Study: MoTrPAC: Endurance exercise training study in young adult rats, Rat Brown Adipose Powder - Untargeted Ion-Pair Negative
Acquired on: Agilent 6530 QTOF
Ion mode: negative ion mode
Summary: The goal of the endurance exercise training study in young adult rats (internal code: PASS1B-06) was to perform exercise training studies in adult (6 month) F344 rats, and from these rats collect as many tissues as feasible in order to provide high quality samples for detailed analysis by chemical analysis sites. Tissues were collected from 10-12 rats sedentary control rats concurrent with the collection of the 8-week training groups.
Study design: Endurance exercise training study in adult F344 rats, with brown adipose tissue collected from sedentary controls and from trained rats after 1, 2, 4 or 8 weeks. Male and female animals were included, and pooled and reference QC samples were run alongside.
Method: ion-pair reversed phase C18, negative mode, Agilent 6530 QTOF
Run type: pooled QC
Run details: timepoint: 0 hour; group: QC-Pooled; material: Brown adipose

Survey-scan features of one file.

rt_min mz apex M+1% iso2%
10.03 298.070 2.3e3 - -
10.05 208.065 3.8e3 - -
10.05 805.146 2.9e3 - -
10.05 297.979 2.8e3 - -
10.05 806.147 2.5e3 - -
10.06 1089.185 6.4e3 36 22
10.06 603.965 2.6e3 - -
10.06 78.960 2.2e3 - -
10.08 1111.167 3.6e3 45 -
10.08 840.101 2.9e3 31 27
10.08 706.119 2.5e3 41 -
10.10 611.144 6.2e3 - -
10.10 824.208 2.6e3 - -
10.11 493.107 4.0e3 - -
10.11 916.212 3.5e3 43 -
10.11 214.181 2.4e3 - -
10.13 804.044 2.8e3 - -
10.15 782.063 1.1e4 31 26
10.15 803.840 2.3e3 - -
10.16 326.194 3.2e3 - -
10.16 141.017 2.4e3 - -
10.18 273.001 2.6e3 - -
10.20 338.989 1.1e4 9 -
10.20 942.247 9.9e3 47 16
10.20 455.097 9.1e3 23 -
10.20 644.147 5.6e3 30 24
10.20 799.021 3.8e3 36 -
10.20 790.073 3.5e3 - -
10.20 1086.104 2.5e3 - -
10.20 964.230 2.2e3 52 -
10.21 360.971 2.8e3 - -
10.23 467.182 3.7e3 - -
10.23 890.185 3.0e3 42 -
10.23 280.159 2.7e3 - -
10.25 473.030 1.0e4 15 9
10.25 124.984 5.7e3 - -
10.25 825.094 4.0e3 37 -
10.26 772.160 4.1e3 39 31
10.26 495.013 2.6e3 - -
10.26 617.960 2.5e3 - -
